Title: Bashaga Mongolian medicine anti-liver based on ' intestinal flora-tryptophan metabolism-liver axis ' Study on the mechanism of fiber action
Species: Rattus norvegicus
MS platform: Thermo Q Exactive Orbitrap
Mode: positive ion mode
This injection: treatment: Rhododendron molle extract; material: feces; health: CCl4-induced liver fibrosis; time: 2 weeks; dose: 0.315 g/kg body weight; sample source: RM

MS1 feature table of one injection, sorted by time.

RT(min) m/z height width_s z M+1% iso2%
3.02 155.0703 6.7e5 13 - - -
3.02 293.1495 6.7e5 21 - - -
3.02 183.0766 5.9e5 23 - - -
3.02 296.1605 5.9e5 23 - - -
3.02 200.2374 5.8e5 13 - - -
3.02 215.0915 5.2e5 15 - - -
3.02 254.1024 5.1e5 29 - - -
3.02 280.1544 4.7e5 8 - - -
3.02 362.2075 4.5e5 13 - - -
3.02 291.1338 4.4e5 21 - - -
3.02 100.5105 4.2e5 59 - - -
3.02 295.2018 4.2e5 13 - - -
3.02 331.1653 3.8e5 17 - - -
3.02 252.1596 3.8e5 13 - - -
3.02 264.1595 3.7e5 13 - - -
3.02 391.1863 3.5e5 21 - - -
3.02 348.1916 3.1e5 13 - - -
3.02 284.0215 2.7e5 13 - - -
3.02 250.1438 2.5e5 17 - - -
3.06 206.0449 2.1e6 13 - - -
3.06 257.1859 1.7e6 9 - - -
3.06 281.1860 1.0e6 17 - - -
3.06 304.1865 6.2e5 13 - - -
3.06 185.1174 3.1e5 11 - - -
3.06 253.0270 2.3e5 13 - - -
3.13 311.1602 2.1e6 11 - - -
3.13 146.1177 1.9e6 8 - - -
3.13 230.0482 1.7e6 6 - - -
3.13 158.0272 1.6e6 6 - - -
3.13 159.0918 1.4e6 6 - - -
3.13 183.1018 1.3e6 13 - - -
3.13 170.0602 1.1e6 6 - - -
3.13 132.0810 1.1e6 6 - - -
3.13 236.0554 1.0e6 8 - - -
3.13 105.0704 9.2e5 6 - - -
3.13 327.1914 8.9e5 25 - - -
3.13 324.2170 8.2e5 8 - - -
3.13 207.0765 7.4e5 11 - - -
3.13 130.0653 6.8e5 15 - - -
3.13 313.1395 6.2e5 25 - - -
3.13 167.0819 5.4e5 13 - - -
3.13 316.1544 5.3e5 8 - - -
3.13 262.1651 5.1e5 17 - - -
3.13 303.1705 3.5e5 11 - - -
3.13 363.1919 3.3e5 11 - - -
3.13 314.0685 3.1e5 11 - - -
3.13 352.1863 3.0e5 19 - - -
3.13 296.1969 3.0e5 13 - - -
3.13 166.9832 2.2e5 28 - - -
3.16 319.1652 2.4e6 8 - - -
3.16 111.0206 2.2e6 25 - - -
3.16 220.1545 2.1e6 11 - - -
3.16 165.9830 1.9e6 49 - - -
3.16 134.0966 1.7e6 11 - - -
3.16 190.1340 1.6e6 6 - - -
3.16 248.1493 1.6e6 6 - - -
3.16 249.1598 1.6e6 8 - - -
3.16 335.1602 1.5e6 8 - - -
3.16 171.9930 1.4e6 49 - - -
3.16 311.1964 1.3e6 11 - - -
3.16 198.1127 1.3e6 17 - - -
3.16 168.0656 1.3e6 8 - - -
3.16 383.1814 1.1e6 8 - - -
3.16 345.1811 9.3e5 8 - - -
3.16 321.1810 9.0e5 11 - - -
3.16 263.1389 8.0e5 23 - - -
3.16 235.1440 7.5e5 23 - - -
3.16 328.2231 7.3e5 8 - - -
3.16 305.1497 7.2e5 11 - - -
3.16 288.1807 7.2e5 8 - - -
3.16 172.9565 6.5e5 25 - - -
3.16 138.9954 6.2e5 61 - - -
3.16 341.1707 5.9e5 36 - - -
3.16 278.1136 5.0e5 6 - - -
3.16 337.1392 4.7e5 13 - - -
3.16 222.1490 4.6e5 21 - - -
3.16 376.1391 4.6e5 6 - - -
3.16 338.2073 4.5e5 19 - - -
3.16 111.9848 4.0e5 17 - - -
3.16 277.1548 4.0e5 21 - - -
3.16 193.1589 3.9e5 9 - - -
3.16 287.1390 3.6e5 6 - - -
3.16 296.1858 3.5e5 11 - - -
3.16 303.1341 3.2e5 13 - - -
3.16 398.1917 2.9e5 8 - - -
3.16 282.1701 2.6e5 19 - - -
3.16 181.9778 2.6e5 19 - - -
3.20 266.1751 1.0e6 13 - - -
3.20 260.1030 9.5e5 9 - - -
3.20 333.1808 9.3e5 15 - - -
3.20 188.1646 8.8e5 9 - - -
3.20 349.1757 8.2e5 17 - - -
3.20 247.1078 6.4e5 13 - - -
3.20 288.1917 5.9e5 9 - - -
3.20 321.1446 5.0e5 25 - - -
3.20 232.1545 4.5e5 9 - - -
3.20 280.0817 4.2e5 9 - - -
3.20 261.1234 3.9e5 26 - - -
3.20 246.1702 3.5e5 13 - - -
3.20 138.4801 3.1e5 23 - - -
3.20 167.9986 3.1e5 46 - - -
3.20 141.0911 2.8e5 40 - - -
3.20 169.0860 2.7e5 28 - - -
3.20 211.1694 2.7e5 13 - - -
3.20 174.9536 2.1e5 13 - - -
3.30 302.1962 2.1e6 9 - - -
3.30 307.9852 1.3e6 15 - - -
3.30 211.1078 1.0e6 11 - - -
3.30 217.0972 6.5e5 9 - - -
3.30 405.8067 5.2e5 9 - - -
3.30 285.1234 3.7e5 13 - - -
3.30 199.9880 3.1e5 46 - - -
3.30 111.5223 3.1e5 38 - - -
3.34 461.2282 2.5e6 9 - - -
3.34 278.1962 2.4e6 19 1 14 -
3.34 138.0551 2.1e6 9 - - -
3.34 279.1703 1.5e6 21 - - -
3.34 158.0966 1.4e6 6 - - -
3.34 322.2013 1.3e6 11 - - -
3.34 194.1178 1.2e6 9 - - -
3.34 459.2125 1.2e6 11 - - -
3.34 114.0917 1.2e6 19 - - -
3.34 248.1395 1.2e6 9 - - -
3.34 354.1450 1.1e6 9 - - -
3.34 214.0863 1.1e6 6 - - -
3.34 303.0063 9.8e5 11 - - -
3.34 231.1703 8.2e5 9 - - -
3.34 134.0602 8.0e5 9 - - -
3.34 247.1441 7.9e5 11 - - -
3.34 251.1751 7.5e5 9 - - -
3.34 315.1685 7.4e5 13 - - -
3.34 136.0394 7.3e5 9 - - -
3.34 273.0618 7.1e5 9 - - -
3.34 283.2013 7.0e5 9 - - -
3.34 262.1187 6.2e5 9 - - -
3.34 323.1964 6.0e5 11 - - -
3.34 241.1069 5.9e5 15 - - -
3.34 289.1185 5.9e5 9 - - -
3.34 316.2119 5.8e5 13 - - -
3.34 211.1441 5.7e5 6 - - -
3.34 333.2423 5.5e5 11 - - -
3.34 339.1916 5.4e5 11 - - -
3.34 115.9644 5.2e5 19 - - -
3.34 195.9936 5.0e5 57 - - -
3.34 342.2023 4.6e5 9 - - -
3.34 485.2283 4.5e5 9 - - -
3.34 302.2074 4.4e5 13 - - -
3.34 355.2226 4.2e5 9 - - -
3.34 268.1656 4.1e5 17 - - -
3.34 374.1596 3.8e5 9 - - -
3.34 313.1635 3.5e5 36 - - -
3.34 240.0324 2.5e5 11 - - -
3.34 202.0863 2.4e5 13 - - -
3.34 298.2012 2.1e5 15 - - -
3.37 520.2807 2.4e6 9 - - -
3.37 152.9950 1.8e6 53 - - -
3.37 225.1485 1.2e6 11 - - -
3.37 207.1381 1.1e6 11 - - -
3.37 375.1913 8.1e5 17 - - -
3.37 367.2483 7.6e5 15 - - -
3.37 344.2541 6.0e5 9 - - -
3.37 381.1906 5.9e5 9 - - -
3.37 289.1547 5.1e5 21 - - -
3.37 239.1025 5.1e5 13 - - -
3.37 288.1706 3.9e5 9 - - -
3.37 336.1914 3.8e5 13 - - -
3.37 178.0501 3.7e5 13 - - -
3.37 153.9935 3.7e5 44 - - -
3.37 308.2220 3.5e5 9 - - -
3.37 154.9969 2.8e5 11 - - -
3.37 155.9873 2.6e5 38 - - -
3.37 351.2528 2.6e5 11 - - -
3.37 154.9838 1.9e5 13 - - -
3.41 232.1908 1.7e6 11 - - -
3.41 222.0761 9.7e5 15 - - -
3.41 297.1122 6.4e5 11 - - -
3.41 201.1122 3.9e5 11 - - -
3.41 315.0526 3.6e5 11 - - -
3.41 234.1488 3.6e5 17 - - -
3.41 326.2069 3.1e5 11 - - -
3.41 131.5336 3.1e5 28 - - -
3.45 411.2854 2.2e6 21 - - -
3.45 243.1227 1.7e6 11 - - -
3.45 333.1333 1.7e6 9 - - -
3.45 110.5222 1.5e6 32 - - -
3.45 197.0809 1.5e6 13 - - -
3.45 155.9937 1.3e6 44 - - -
3.45 229.1435 1.1e6 9 - - -
3.45 637.2862 1.1e6 8 - - -
3.45 283.1154 1.0e6 9 - - -
3.45 392.2178 9.1e5 9 - - -
3.45 269.1381 9.0e5 36 - - -
3.45 255.2106 6.1e5 8 - - -
3.45 155.9907 5.8e5 63 - - -
3.45 324.1917 5.8e5 17 - - -
3.45 366.2850 5.5e5 9 - - -
3.45 253.1798 5.3e5 42 - - -
3.45 166.9909 5.2e5 23 - - -
3.45 139.0754 5.0e5 23 - - -
3.45 174.0551 4.7e5 23 - - -
